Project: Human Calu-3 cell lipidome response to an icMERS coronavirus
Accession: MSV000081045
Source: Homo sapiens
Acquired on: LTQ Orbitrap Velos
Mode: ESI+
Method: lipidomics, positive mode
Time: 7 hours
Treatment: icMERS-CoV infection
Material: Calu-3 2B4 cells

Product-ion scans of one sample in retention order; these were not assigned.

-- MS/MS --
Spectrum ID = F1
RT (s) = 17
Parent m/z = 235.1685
MZ & RelativeIntensity \\
99.0355 & 12 \\
110.8987 & 15 \\
112.8630 & 25 \\
135.0217 & 11 \\
136.9388 & 23 \\
147.1361 & 16 \\
150.8997 & 25 \\
163.0720 & 15 \\
175.1157 & 42 \\
175.9690 & 61 \\
176.9800 & 21 \\
179.0962 & 45 \\
188.9860 & 34 \\
190.9969 & 9 \\
193.2203 & 49 \\
194.0311 & 16 \\
207.1248 & 24 \\
208.0595 & 15 \\
211.9856 & 9 \\
217.0811 & 100 \\
217.9682 & 20 \\
221.1745 & 10 \\

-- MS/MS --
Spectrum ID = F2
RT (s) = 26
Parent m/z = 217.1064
MZ & RelativeIntensity \\
80.9780 & 6 \\
95.0946 & 5 \\
105.0251 & 6 \\
111.1530 & 18 \\
129.0438 & 18 \\
155.0991 & 100 \\
157.0807 & 24 \\
169.1958 & 5 \\
173.0671 & 82 \\
175.9760 & 51 \\
189.1080 & 7 \\
199.0782 & 100 \\
199.8037 & 10 \\

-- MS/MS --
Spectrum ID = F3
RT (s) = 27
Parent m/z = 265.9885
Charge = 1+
MZ & RelativeIntensity \\
99.0408 & 5 \\
109.1158 & 6 \\
111.0976 & 8 \\
123.1153 & 6 \\
135.1394 & 7 \\
136.1516 & 10 \\
142.9957 & 4 \\
151.0814 & 7 \\
152.0523 & 5 \\
153.1144 & 7 \\
165.2127 & 4 \\
169.2086 & 14 \\
193.1439 & 9 \\
203.2298 & 11 \\
207.1436 & 5 \\
209.2391 & 7 \\
210.1481 & 5 \\
211.1019 & 6 \\
221.2125 & 12 \\
223.2689 & 7 \\
231.1614 & 15 \\
249.2294 & 100 \\

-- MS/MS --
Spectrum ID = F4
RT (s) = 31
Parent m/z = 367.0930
MZ & RelativeIntensity \\
95.0800 & 4 \\
225.0908 & 4 \\
282.8833 & 5 \\
285.9219 & 5 \\
293.2308 & 4 \\
307.3154 & 10 \\
308.9352 & 100 \\
309.8465 & 4 \\
311.1481 & 5 \\
322.9228 & 5 \\
331.1294 & 7 \\
340.0944 & 35 \\
349.3423 & 35 \\

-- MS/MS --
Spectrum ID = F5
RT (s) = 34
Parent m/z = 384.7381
MZ & RelativeIntensity \\
109.0167 & 34 \\
109.0647 & 73 \\
128.9536 & 92 \\
157.0040 & 38 \\
164.9207 & 79 \\
251.0750 & 40 \\
276.8283 & 100 \\
298.0789 & 45 \\
304.8302 & 65 \\

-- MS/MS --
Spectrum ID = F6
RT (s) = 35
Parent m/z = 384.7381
MZ & RelativeIntensity \\
97.1167 & 9 \\
103.0010 & 17 \\
128.9004 & 8 \\
154.9982 & 7 \\
163.1176 & 9 \\
203.2035 & 5 \\
221.1130 & 7 \\
247.2149 & 7 \\
254.2038 & 5 \\
257.0042 & 8 \\
259.3079 & 5 \\
273.2096 & 9 \\
299.1085 & 7 \\
302.7491 & 7 \\
340.9041 & 22 \\
342.8279 & 5 \\
344.0347 & 6 \\
358.9029 & 12 \\
366.7335 & 100 \\

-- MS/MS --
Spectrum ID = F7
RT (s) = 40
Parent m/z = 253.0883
MZ & RelativeIntensity \\
59.0562 & 6 \\
95.0916 & 9 \\
121.1029 & 9 \\
123.1263 & 7 \\
133.0538 & 8 \\
138.1808 & 5 \\
141.0226 & 10 \\
151.1046 & 7 \\
153.1490 & 5 \\
157.0404 & 5 \\
165.0926 & 5 \\
175.0524 & 18 \\
177.0739 & 10 \\
193.1543 & 12 \\
195.0451 & 18 \\
197.1639 & 8 \\
207.2466 & 10 \\
211.0250 & 13 \\
217.2396 & 11 \\
225.1544 & 6 \\
235.2063 & 100 \\
236.1451 & 7 \\

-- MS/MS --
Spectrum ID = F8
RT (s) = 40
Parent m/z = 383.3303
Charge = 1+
MZ & RelativeIntensity \\
120.9928 & 16 \\
123.0977 & 19 \\
145.0811 & 15 \\
163.0727 & 24 \\
191.1091 & 26 \\
195.1237 & 25 \\
214.9048 & 23 \\
247.1970 & 37 \\
253.1271 & 19 \\
281.1179 & 25 \\
298.1670 & 21 \\
323.1475 & 60 \\
325.1396 & 22 \\
327.1185 & 38 \\
339.0276 & 29 \\
341.7195 & 23 \\
354.0266 & 15 \\
356.9924 & 16 \\
363.4159 & 20 \\
365.2865 & 100 \\
366.2176 & 52 \\
369.3103 & 22 \\

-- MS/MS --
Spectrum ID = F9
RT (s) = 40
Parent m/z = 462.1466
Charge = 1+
MZ & RelativeIntensity \\
219.0097 & 4 \\
308.2344 & 4 \\
401.9709 & 4 \\
402.9283 & 14 \\
418.8478 & 7 \\
430.8888 & 4 \\
436.9326 & 8 \\
444.2543 & 5 \\
445.1997 & 100 \\

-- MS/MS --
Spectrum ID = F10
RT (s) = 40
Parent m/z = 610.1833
MZ & RelativeIntensity \\
121.9722 & 6 \\
149.0451 & 12 \\
221.0836 & 25 \\
223.9685 & 5 \\
239.0963 & 7 \\
255.9393 & 6 \\
271.8231 & 6 \\
281.0511 & 14 \\
355.0695 & 100 \\
373.0855 & 6 \\
413.3971 & 6 \\
415.0434 & 7 \\
421.4860 & 6 \\
552.6777 & 5 \\
599.6132 & 6 \\

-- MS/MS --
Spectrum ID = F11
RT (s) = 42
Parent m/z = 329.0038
MZ & RelativeIntensity \\
175.0974 & 9 \\
176.9173 & 9 \\
209.1026 & 9 \\
237.1352 & 6 \\
241.1068 & 10 \\
250.9424 & 63 \\
253.0338 & 100 \\
269.1314 & 12 \\
273.0714 & 4 \\
293.1733 & 5 \\
311.2341 & 15 \\
312.3666 & 12 \\

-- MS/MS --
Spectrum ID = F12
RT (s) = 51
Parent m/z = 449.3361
MZ & RelativeIntensity \\
164.8612 & 19 \\
275.0161 & 22 \\
275.8697 & 19 \\
291.1721 & 20 \\
309.1367 & 20 \\
347.1107 & 16 \\
377.4562 & 33 \\
380.9427 & 27 \\
387.7839 & 40 \\
389.7038 & 72 \\
390.7092 & 16 \\
399.3891 & 37 \\
401.8240 & 16 \\
404.9575 & 44 \\
405.9706 & 37 \\
409.7375 & 41 \\
411.0660 & 22 \\
413.2464 & 26 \\
429.0455 & 20 \\
431.1599 & 100 \\
432.0110 & 44 \\
433.2140 & 93 \\
